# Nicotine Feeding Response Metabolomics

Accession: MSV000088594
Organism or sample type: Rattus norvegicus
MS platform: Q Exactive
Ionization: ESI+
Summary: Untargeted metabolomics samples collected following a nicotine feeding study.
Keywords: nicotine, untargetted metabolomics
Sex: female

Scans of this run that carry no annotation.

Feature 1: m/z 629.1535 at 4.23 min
66.0961(34) / 78.8726(37) / 80.0969(33) / 118.1442(33) / 165.8585(34) / 167.0590(37) / 175.0461(49) / 185.1581(37) / 193.9055(37) / 203.0779(40)
204.0252(57) / 219.9200(41) / 247.0679(55) / 279.0572(48) / 315.0800(166) / 337.0625(999) / 338.0658(103) / 424.7243(38)

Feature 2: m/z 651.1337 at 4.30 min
52.9727(48) / 61.0425(46) / 74.0519(49) / 74.8810(61) / 78.9246(54) / 109.8596(60) / 120.0094(51) / 183.9906(57) / 269.0482(80) / 274.2346(65)
307.1580(58) / 315.0802(999) / 316.0830(135) / 359.0440(211) / 399.2296(61) / 452.1395(54) / 523.6675(63) / 640.6442(59)

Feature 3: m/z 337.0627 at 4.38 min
62.9822(33) / 72.0810(23) / 80.9481(23) / 132.0036(136) / 138.0531(54) / 146.0193(33) / 175.0459(66) / 178.0091(52) / 203.0773(126) / 204.0248(240)
217.0563(57) / 221.0874(73) / 233.0512(55) / 247.0664(52) / 261.0463(24) / 279.0565(160) / 317.0544(21) / 337.0623(999)

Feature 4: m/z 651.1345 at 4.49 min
56.0013(44) / 56.9246(43) / 80.8941(61) / 87.0765(51) / 137.9864(63) / 153.0400(62) / 238.2232(59) / 269.0490(69) / 272.7890(67) / 315.0800(999)
316.0830(122) / 353.2807(58) / 359.0450(192) / 442.6688(71)

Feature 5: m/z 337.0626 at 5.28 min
57.9279(27) / 58.0523(26) / 80.9482(95) / 91.8910(47) / 132.0037(106) / 138.0532(65) / 154.1041(34) / 175.0458(49) / 178.0091(44) / 203.0775(119)
204.0248(255) / 247.0671(90) / 279.0568(169) / 337.0623(999)

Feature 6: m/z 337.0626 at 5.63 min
76.9154(59) / 77.9210(52) / 80.9481(209) / 89.9565(68) / 118.1157(68) / 132.0036(139) / 137.1500(76) / 195.9273(65) / 203.0775(188) / 204.0247(357)
217.0564(64) / 247.0669(114) / 279.0565(139) / 323.8961(71) / 337.0624(999)

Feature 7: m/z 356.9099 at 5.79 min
68.0068(53) / 80.9479(84) / 82.9451(92) / 90.9768(999) / 143.1213(76) / 156.9108(53) / 168.1655(60) / 195.1120(57) / 220.9349(717) / 288.9224(245)

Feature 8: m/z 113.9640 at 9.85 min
62.0243(47) / 67.0295(22) / 69.0451(25) / 70.0655(24) / 71.0295(999) / 72.0282(167) / 72.0811(96) / 72.9375(170) / 80.0346(212) / 81.0334(36)
82.0140(24) / 83.0375(46) / 90.0009(34) / 90.9478(55) / 91.0575(30) / 94.0451(52) / 100.0245(70) / 113.9640(49)

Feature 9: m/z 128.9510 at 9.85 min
77.9990(99) / 86.0065(58) / 87.0042(999) / 87.0554(30) / 88.9527(72) / 96.0094(124) / 98.0137(72) / 110.0203(97) / 111.9686(47) / 112.9670(77)
113.9640(649)

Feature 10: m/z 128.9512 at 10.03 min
77.9990(82) / 86.0066(62) / 87.0042(999) / 87.0555(20) / 88.9528(54) / 96.0094(114) / 97.0078(22) / 98.0138(33) / 100.0245(22) / 105.0036(21)
110.0203(81) / 111.9686(38) / 112.9670(34) / 113.9640(586)

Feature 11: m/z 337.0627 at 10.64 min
80.9004(49) / 105.9583(54) / 109.9912(54) / 132.0036(87) / 178.0093(64) / 197.0770(159) / 203.0766(92) / 204.0246(259) / 215.0872(199) / 217.0399(62)
217.0562(76) / 267.0454(150) / 279.0569(137) / 289.0610(66) / 337.0628(999)

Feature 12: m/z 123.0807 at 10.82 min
55.9350(60) / 67.0547(77) / 67.0585(44) / 81.0702(90) / 86.0980(37) / 95.0605(62) / 96.0445(105) / 97.0077(53) / 100.0245(91) / 105.0703(41)
106.0081(60) / 123.0808(999)

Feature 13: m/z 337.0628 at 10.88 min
132.0037(222) / 197.0766(115) / 203.0774(276) / 204.0249(269) / 215.0877(120) / 217.0556(90) / 221.0872(104) / 247.0672(86) / 267.0459(179) / 279.0564(174)
280.0736(77) / 285.0562(95) / 310.9713(61) / 310.9932(75) / 311.8524(72) / 317.0559(70) / 333.1711(69) / 337.0630(999)

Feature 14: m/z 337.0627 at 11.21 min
62.8838(58) / 74.0680(50) / 81.0062(58) / 132.0038(84) / 199.9004(54) / 203.0772(124) / 204.0249(225) / 215.0877(114) / 221.0883(77) / 267.0454(176)
279.0564(99) / 322.2225(62) / 337.0626(999)

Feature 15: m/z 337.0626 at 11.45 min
69.0134(62) / 132.0036(154) / 197.0770(166) / 203.0771(91) / 204.0246(326) / 215.0873(131) / 240.2747(69) / 279.0570(156) / 337.0626(999)

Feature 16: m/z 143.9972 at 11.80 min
56.9653(22) / 72.0811(40) / 84.9599(999) / 100.1122(356) / 102.9704(167) / 114.1154(61) / 116.9722(36) / 120.0238(36) / 120.9811(54) / 121.9664(41)
122.0195(35) / 125.9866(43) / 143.9971(33)

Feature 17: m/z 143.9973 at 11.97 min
56.9653(26) / 72.0811(49) / 84.9599(999) / 100.1122(350) / 102.9705(168) / 114.1155(72) / 116.9721(28) / 120.0240(39) / 120.9811(57) / 121.9665(41)
122.0195(45) / 125.9866(51) / 143.9973(39)
